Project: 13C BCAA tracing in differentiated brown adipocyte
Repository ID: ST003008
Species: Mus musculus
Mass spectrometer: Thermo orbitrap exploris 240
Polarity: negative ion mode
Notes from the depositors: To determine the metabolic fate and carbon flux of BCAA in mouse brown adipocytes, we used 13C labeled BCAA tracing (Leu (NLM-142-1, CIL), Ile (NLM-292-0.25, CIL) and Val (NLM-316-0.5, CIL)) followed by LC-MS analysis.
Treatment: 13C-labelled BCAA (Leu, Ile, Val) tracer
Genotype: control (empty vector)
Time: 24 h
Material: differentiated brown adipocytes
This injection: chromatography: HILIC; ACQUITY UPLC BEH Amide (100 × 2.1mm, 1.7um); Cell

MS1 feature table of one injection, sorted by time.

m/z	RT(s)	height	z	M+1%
190.9349	99	1.1e5	-	-
190.9637	99	9.9e4	-	-
363.9993	99	9.6e4	-	-
130.0137	99	8.2e4	-	-
422.8574	99	7.5e4	-	-
366.0149	100	3.5e5	-	-
124.9800	100	3.3e5	-	-
351.9992	100	3.1e5	-	-
211.0724	100	1.9e5	-	-
294.9783	100	1.7e5	-	-
349.9685	100	1.4e5	-	-
188.9700	100	1.3e5	-	-
379.9943	100	1.3e5	-	-
630.8047	100	1.2e5	-	-
292.1404	100	9.4e4	-	-
327.0046	100	8.8e4	-	-
300.9791	100	3.8e5	-	-
84.0091	100	1.7e5	-	-
188.9651	100	1.6e5	-	-
352.8870	100	1.2e5	-	-
612.8336	100	1.2e5	-	-
338.9096	100	1.1e5	-	-
289.9801	100	1.0e5	-	-
149.9593	100	1.0e5	-	-
197.0434	100	8.4e4	-	-
417.8708	100	7.6e4	-	-
249.9107	100	7.4e4	-	-
188.9470	101	1.0e6	-	-
190.9441	101	6.7e5	-	-
403.8926	101	4.3e5	-	-
192.9528	101	3.2e5	-	-
325.0069	101	1.7e5	-	-
188.9367	101	1.4e5	-	-
149.9946	101	1.3e5	-	-
616.8280	101	1.2e5	-	-
296.9756	101	1.2e5	-	-
543.9388	101	1.1e5	-	-
159.0299	101	1.0e5	-	-
485.8701	101	9.7e4	-	-
202.0526	102	6.8e5	-	-
79.9573	102	4.6e5	-	-
169.0273	102	8.6e4	-	-
333.8853	102	8.3e4	-	-
157.0143	102	7.9e4	-	-
247.9137	102	7.5e4	-	-
323.0097	103	2.5e5	-	-
353.9964	103	1.6e5	-	-
225.0367	103	1.6e5	-	-
356.0095	103	1.5e5	-	-
221.0666	103	1.4e5	-	-
484.8929	103	8.2e4	-	-
286.9288	104	2.5e5	-	-
322.9610	104	1.9e5	-	-
324.9582	104	1.3e5	-	-
273.9552	104	1.3e5	-	-
486.0416	104	1.1e5	-	-
316.0361	104	9.7e4	-	-
167.9973	104	8.9e4	-	-
352.9575	105	1.2e5	-	-
488.0383	105	8.3e4	-	-
193.0719	106	6.3e5	1	8
257.0781	106	1.9e5	-	-
87.0088	107	1.0e6	-	-
204.9787	108	1.4e5	-	-
165.0768	108	7.4e4	-	-
149.0455	109	7.7e4	-	-
87.0451	110	2.5e5	-	-
211.0362	110	1.2e5	-	-
109.0408	110	1.2e5	-	-
179.0350	111	1.8e5	-	-
278.1247	111	1.7e5	1	15
149.0608	111	8.3e4	-	-
431.0418	111	1.9e5	1	20
306.1561	111	1.4e5	-	-
248.0541	111	9.7e4	-	-
305.1720	112	9.2e4	-	-
195.0793	114	8.1e5	-	-
142.0203	114	1.5e5	-	-
365.0657	115	8.5e5	1	15
247.0588	115	9.7e4	-	-
143.9915	116	3.6e5	-	-
217.0030	116	2.5e5	-	-
362.1467	116	1.2e5	-	-
331.1150	116	9.7e4	-	-
92.9280	116	7.9e4	-	-
156.9908	117	3.7e5	-	-
270.0832	117	2.8e5	-	-
359.0776	117	2.4e5	-	-
401.2404	117	9.2e4	-	-
243.0642	118	9.5e5	1	6
134.0471	118	5.4e5	-	-
332.0593	118	4.3e5	-	-
116.9726	118	2.8e5	-	-
163.0399	118	2.5e5	-	-
169.0273	118	2.0e5	-	-
223.0202	118	1.9e5	-	-
257.0798	118	1.3e5	-	-
195.0141	118	1.1e5	-	-
305.0234	118	9.1e4	-	-
226.0125	118	8.4e4	-	-
118.9696	118	8.3e4	-	-
183.1027	119	7.5e5	-	-
177.0769	119	5.9e5	-	-
171.1027	119	5.8e5	-	-
161.0027	119	5.6e5	-	-
379.0268	119	5.5e5	-	-
421.1252	119	4.6e5	1	16
233.9244	119	4.1e5	-	-
256.9614	119	4.0e5	-	-
405.0890	119	3.7e5	-	-
179.0380	119	2.6e5	-	-
151.0560	119	2.3e5	-	-
125.0356	119	2.2e5	-	-
171.1391	119	2.2e5	-	-
353.1099	119	2.1e5	-	-
334.0563	119	2.1e5	-	-
202.1440	119	2.0e5	-	-
99.0086	119	1.9e5	-	-
181.0871	119	1.5e5	-	-
184.0382	119	1.4e5	-	-
201.1133	119	1.4e5	-	-
301.0920	119	1.2e5	-	-
389.0909	119	1.1e5	-	-
169.0871	119	1.0e5	-	-
171.0244	119	7.9e4	-	-
103.0312	119	7.7e4	-	-
196.9944	120	1.1e6	-	-
237.1262	120	1.0e6	1	12
173.9575	120	1.0e6	-	-
221.0667	120	8.6e5	-	-
292.9461	120	8.3e5	-	-
323.0863	120	7.9e5	1	14
154.9906	120	7.7e5	-	-
135.0759	120	6.2e5	-	-
164.0214	120	5.7e5	-	-
319.0605	120	5.3e5	-	-
270.9949	120	5.0e5	-	-
284.0890	120	4.2e5	-	-
228.9843	120	4.2e5	-	-
483.1736	120	3.3e5	-	-
309.1194	120	2.8e5	-	-
379.0812	120	2.5e5	-	-
383.1071	120	2.5e5	-	-
213.0883	120	2.2e5	-	-
434.8614	120	1.9e5	-	-
315.9273	120	1.9e5	-	-
343.0963	120	1.9e5	-	-
187.1341	120	1.7e5	-	-
155.9470	120	1.7e5	-	-
339.0596	120	1.7e5	-	-
237.0982	120	1.7e5	-	-
431.3166	120	1.7e5	-	-
199.1340	120	1.7e5	-	-
397.0375	120	1.7e5	-	-
434.0263	120	1.5e5	-	-
129.0307	120	1.5e5	-	-
212.9706	120	1.4e5	-	-
207.0816	120	1.2e5	-	-
197.9939	120	1.2e5	-	-
293.9456	120	1.2e5	-	-
136.9913	120	1.2e5	-	-
149.0245	120	1.1e5	-	-
249.0982	120	1.1e5	-	-
218.0824	120	1.0e5	-	-
333.2074	120	8.5e4	-	-
311.9019	120	8.3e4	-	-
85.9996	120	8.0e4	-	-
421.0629	120	7.7e4	-	-
339.0876	120	7.5e4	-	-
116.9286	121	1.2e6	-	-
242.1763	121	1.0e6	1	15
296.0825	121	7.3e5	1	14
175.0183	121	6.0e5	-	-
163.0183	121	5.6e5	-	-
193.0175	121	5.4e5	-	-
148.0405	121	5.2e5	1	13
174.9548	121	5.0e5	-	-
153.9816	121	4.8e5	-	-
156.9876	121	2.8e5	-	-
297.1532	121	2.5e5	-	-
170.9969	121	2.2e5	-	-
242.0802	121	2.0e5	-	-
162.0772	121	2.0e5	-	-
159.0663	121	1.9e5	-	-
267.0544	121	1.8e5	-	-
223.0824	121	1.8e5	-	-
159.1027	121	1.8e5	-	-
392.9049	121	1.7e5	-	-
374.9487	121	1.7e5	-	-
150.0561	121	1.6e5	-	-
117.9287	121	1.5e5	-	-
238.0392	121	1.5e5	-	-
262.0935	121	1.5e5	-	-
185.1183	121	1.4e5	-	-
302.1017	121	1.3e5	-	-
203.0564	121	1.2e5	-	-
113.0268	121	1.2e5	-	-
207.0048	121	1.2e5	-	-
277.0332	121	1.0e5	-	-
235.0645	121	9.6e4	-	-
